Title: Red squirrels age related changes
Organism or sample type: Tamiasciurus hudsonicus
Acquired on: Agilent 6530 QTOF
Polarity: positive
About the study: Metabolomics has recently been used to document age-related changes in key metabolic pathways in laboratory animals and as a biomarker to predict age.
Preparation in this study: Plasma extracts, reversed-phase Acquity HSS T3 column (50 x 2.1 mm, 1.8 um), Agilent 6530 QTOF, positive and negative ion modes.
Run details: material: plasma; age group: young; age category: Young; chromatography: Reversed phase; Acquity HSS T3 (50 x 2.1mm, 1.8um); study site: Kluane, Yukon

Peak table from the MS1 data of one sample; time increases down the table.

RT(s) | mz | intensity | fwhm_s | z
1318 | 116.986 | 6.1e3 | 11 | -
1318 | 158.998 | 4.2e3 | 11 | -
1318 | 277.213 | 3.1e3 | 9 | -
1318 | 368.275 | 2.6e3 | 4 | -
1318 | 327.242 | 2.5e3 | 4 | -
1319 | 279.232 | 9.5e3 | 4 | -
1319 | 443.309 | 5.6e3 | 3 | -
1319 | 140.961 | 3.2e3 | 10 | -
1319 | 503.334 | 2.8e3 | 4 | -
1319 | 329.245 | 4.4e3 | 5 | -
1319 | 643.418 | 3.0e3 | 2 | 1
1319 | 342.277 | 2.6e3 | 4 | -
1320 | 487.323 | 4.8e3 | 6 | -
1320 | 428.771 | 3.3e3 | 3 | -
1320 | 600.282 | 7.2e3 | 4 | -
1320 | 270.278 | 5.8e3 | 4 | -
1320 | 558.299 | 4.4e3 | 3 | -
1320 | 287.134 | 4.1e3 | 4 | -
1320 | 602.281 | 3.2e3 | 3 | -
1320 | 441.371 | 2.9e3 | 3 | -
1320 | 281.645 | 2.5e3 | 3 | -
1321 | 287.634 | 1.0e4 | 4 | 2
1321 | 548.309 | 9.4e3 | 2 | -
1321 | 798.977 | 8.5e3 | 2 | 2
1321 | 289.632 | 8.4e3 | 4 | -
1321 | 802.486 | 6.9e3 | 3 | -
1321 | 548.799 | 4.8e3 | 3 | -
1321 | 546.797 | 3.2e3 | 2 | -
1321 | 547.798 | 3.0e3 | 2 | -
1321 | 573.308 | 2.5e3 | 4 | -
1321 | 540.815 | 2.4e3 | 2 | -
1321 | 806.964 | 2.4e3 | 3 | -
1321 | 810.976 | 4.3e3 | 3 | 2
1321 | 559.300 | 3.8e3 | 3 | 2
1321 | 813.984 | 3.7e3 | 2 | 2
1321 | 184.073 | 3.4e3 | 4 | -
1321 | 342.261 | 3.4e3 | 4 | -
1321 | 549.799 | 2.8e3 | 4 | -
1321 | 240.101 | 2.6e3 | 5 | -
1322 | 551.314 | 1.2e4 | 3 | 2
1322 | 560.301 | 4.4e3 | 3 | 2
1322 | 997.622 | 3.5e3 | 2 | 1
1322 | 529.297 | 2.7e3 | 2 | 2
1322 | 300.634 | 9.4e3 | 4 | 2
1322 | 532.311 | 5.9e3 | 2 | 1
1322 | 563.314 | 5.8e3 | 3 | 2
1322 | 104.107 | 4.9e3 | 5 | -
1322 | 375.250 | 4.5e3 | 6 | 1
1322 | 290.139 | 4.3e3 | 3 | 1
1322 | 301.631 | 4.1e3 | 4 | -
1322 | 299.633 | 4.1e3 | 4 | -
1322 | 532.807 | 3.6e3 | 3 | 2
1322 | 373.403 | 2.9e3 | 3 | -
1322 | 290.632 | 2.6e3 | 5 | -
1322 | 572.293 | 2.5e3 | 4 | -
1323 | 500.277 | 1.6e4 | 3 | -
1323 | 590.321 | 1.4e4 | 3 | 1
1323 | 287.236 | 7.3e3 | 4 | 1
1323 | 258.624 | 6.6e3 | 3 | 2
1323 | 501.286 | 5.5e3 | 3 | -
1323 | 303.646 | 5.4e3 | 3 | 2
1323 | 619.419 | 5.4e3 | 4 | 1
1323 | 342.212 | 4.6e3 | 4 | -
1323 | 418.388 | 3.7e3 | 3 | 1
1323 | 541.300 | 3.0e3 | 2 | -
1323 | 624.280 | 3.0e3 | 4 | 1
1323 | 269.626 | 2.8e3 | 4 | -
1323 | 531.339 | 3.6e3 | 6 | -
1323 | 363.301 | 3.3e3 | 5 | -
1323 | 519.321 | 3.2e3 | 4 | -
1323 | 380.333 | 3.2e3 | 5 | -
1323 | 454.332 | 3.1e3 | 4 | -
1324 | 270.624 | 8.9e3 | 4 | -
1324 | 307.231 | 6.0e3 | 8 | -
1324 | 367.157 | 2.5e3 | 7 | -
1324 | 548.284 | 5.6e3 | 2 | -
1324 | 371.250 | 5.2e3 | 5 | -
1324 | 217.158 | 2.9e3 | 6 | -
1324 | 509.331 | 2.6e3 | 7 | -
1325 | 99.970 | 8.7e3 | 11 | -
1325 | 309.225 | 3.6e3 | 4 | -
1325 | 257.213 | 3.3e3 | 3 | -
1325 | 282.625 | 3.0e3 | 3 | -
1325 | 110.009 | 2.9e3 | 11 | -
1325 | 128.987 | 2.7e3 | 10 | -
1325 | 255.231 | 2.6e3 | 3 | -
1325 | 275.164 | 6.8e3 | 2 | -
1325 | 508.340 | 5.8e3 | 4 | -
1325 | 167.013 | 4.9e3 | 11 | -
1325 | 331.235 | 3.6e3 | 3 | -
1325 | 239.151 | 3.2e3 | 5 | -
1325 | 335.247 | 3.2e3 | 2 | -
1325 | 493.321 | 2.7e3 | 4 | -
1325 | 491.308 | 2.6e3 | 5 | -
1325 | 143.030 | 2.5e3 | 11 | -
1326 | 424.363 | 1.2e4 | 5 | 1
1326 | 407.336 | 7.4e3 | 5 | 1
1326 | 398.361 | 6.9e3 | 3 | -
1326 | 438.355 | 5.2e3 | 3 | -
1326 | 126.984 | 4.4e3 | 11 | -
1326 | 182.984 | 3.7e3 | 11 | -
1326 | 367.279 | 3.4e3 | 3 | -
1326 | 344.313 | 2.8e3 | 3 | -
1326 | 535.326 | 2.8e3 | 3 | -
1326 | 459.315 | 2.6e3 | 2 | -
1326 | 97.969 | 2.6e3 | 11 | -
1326 | 145.955 | 1.0e4 | 11 | -
1326 | 451.362 | 1.0e4 | 4 | 1
1326 | 140.994 | 8.3e3 | 11 | -
1326 | 101.965 | 4.0e3 | 11 | -
1326 | 245.161 | 3.9e3 | 4 | -
1326 | 142.988 | 3.6e3 | 11 | -
1326 | 421.293 | 3.4e3 | 2 | -
1326 | 283.175 | 3.1e3 | 3 | -
1327 | 422.304 | 8.2e3 | 3 | 1
1327 | 495.389 | 5.4e3 | 4 | -
1327 | 600.282 | 5.4e3 | 2 | -
1327 | 428.772 | 4.9e3 | 3 | -
1327 | 287.633 | 1.1e4 | 3 | 2
1327 | 289.633 | 1.0e4 | 4 | 2
1327 | 550.303 | 6.2e3 | 3 | 2
1327 | 604.292 | 6.1e3 | 4 | -
1327 | 558.300 | 5.6e3 | 4 | -
1327 | 287.134 | 4.4e3 | 3 | -
1327 | 541.311 | 3.0e3 | 6 | -
1327 | 271.659 | 2.8e3 | 3 | -
1328 | 801.985 | 1.1e4 | 3 | 2
1328 | 806.966 | 6.4e3 | 3 | 2
1328 | 546.795 | 5.8e3 | 4 | -
1328 | 547.799 | 5.4e3 | 4 | -
1328 | 806.465 | 2.9e3 | 3 | -
1328 | 807.962 | 8.6e3 | 4 | 2
1328 | 819.964 | 6.5e3 | 4 | 2
1328 | 813.984 | 5.3e3 | 5 | 2
1328 | 818.962 | 3.8e3 | 4 | 2
1329 | 540.818 | 3.6e3 | 6 | -
1329 | 547.341 | 1.1e4 | 3 | -
1329 | 560.299 | 1.0e4 | 5 | 2
1329 | 429.780 | 8.1e3 | 6 | -
1329 | 265.252 | 7.4e3 | 6 | -
1329 | 822.976 | 7.0e3 | 4 | 2
1329 | 559.800 | 3.1e3 | 4 | -
1329 | 831.964 | 2.9e3 | 4 | 2
1329 | 558.797 | 2.7e3 | 5 | -
1329 | 825.986 | 2.4e3 | 3 | -
1330 | 590.322 | 1.3e4 | 5 | 1
1330 | 563.315 | 8.3e3 | 4 | 2
1330 | 556.441 | 6.2e3 | 6 | 1
1330 | 572.302 | 3.1e3 | 5 | 2
1330 | 300.634 | 4.8e3 | 6 | -
1330 | 979.577 | 4.6e3 | 3 | 1
1330 | 530.793 | 4.2e3 | 4 | -
1330 | 955.577 | 4.0e3 | 3 | 1
1331 | 605.423 | 8.6e3 | 4 | 1
1331 | 258.625 | 4.4e3 | 4 | -
1331 | 269.246 | 4.2e3 | 4 | -
1331 | 441.779 | 3.4e3 | 6 | -
1331 | 606.423 | 3.4e3 | 5 | 1
1331 | 790.973 | 3.0e3 | 3 | -
1331 | 399.352 | 3.0e3 | 3 | -
1331 | 378.238 | 2.4e3 | 3 | -
1331 | 995.613 | 7.8e3 | 3 | 1
1331 | 786.978 | 7.0e3 | 3 | 2
1331 | 536.300 | 6.6e3 | 3 | 2
1331 | 506.297 | 5.0e3 | 3 | 2
1331 | 184.073 | 4.9e3 | 4 | -
1331 | 649.447 | 3.3e3 | 4 | 1
1331 | 270.625 | 2.9e3 | 4 | -
1332 | 515.313 | 1.5e4 | 3 | 2
1332 | 417.779 | 9.0e3 | 3 | -
1332 | 534.345 | 7.9e3 | 4 | -
1332 | 774.978 | 7.1e3 | 3 | 2
1332 | 276.634 | 7.0e3 | 4 | 2
1332 | 297.148 | 6.3e3 | 3 | 2
1332 | 240.100 | 4.8e3 | 4 | -
1332 | 762.976 | 4.6e3 | 3 | 2
1332 | 275.634 | 3.9e3 | 4 | -
1332 | 816.562 | 3.4e3 | 3 | -
1332 | 524.800 | 3.3e3 | 3 | -
1332 | 665.447 | 3.3e3 | 2 | -
1332 | 795.965 | 3.2e3 | 4 | 2
1332 | 419.277 | 2.8e3 | 6 | -
1332 | 783.966 | 2.7e3 | 3 | 2
1332 | 534.799 | 2.5e3 | 3 | -
1332 | 275.133 | 2.3e3 | 3 | -
1332 | 580.308 | 4.4e3 | 4 | -
1332 | 398.219 | 4.0e3 | 7 | -
1332 | 556.337 | 3.8e3 | 4 | -
1332 | 277.632 | 3.7e3 | 3 | -
1332 | 538.298 | 2.7e3 | 5 | -
1333 | 463.304 | 7.0e3 | 4 | -
1333 | 476.278 | 5.0e3 | 2 | -
1333 | 868.566 | 4.2e3 | 2 | 1
1333 | 576.283 | 4.2e3 | 6 | -
1333 | 463.759 | 3.4e3 | 3 | -
1333 | 475.760 | 2.8e3 | 2 | -
1333 | 216.093 | 6.8e3 | 3 | -
1333 | 339.223 | 4.3e3 | 7 | -
1333 | 273.648 | 3.4e3 | 4 | -
1333 | 495.158 | 2.5e3 | 3 | -
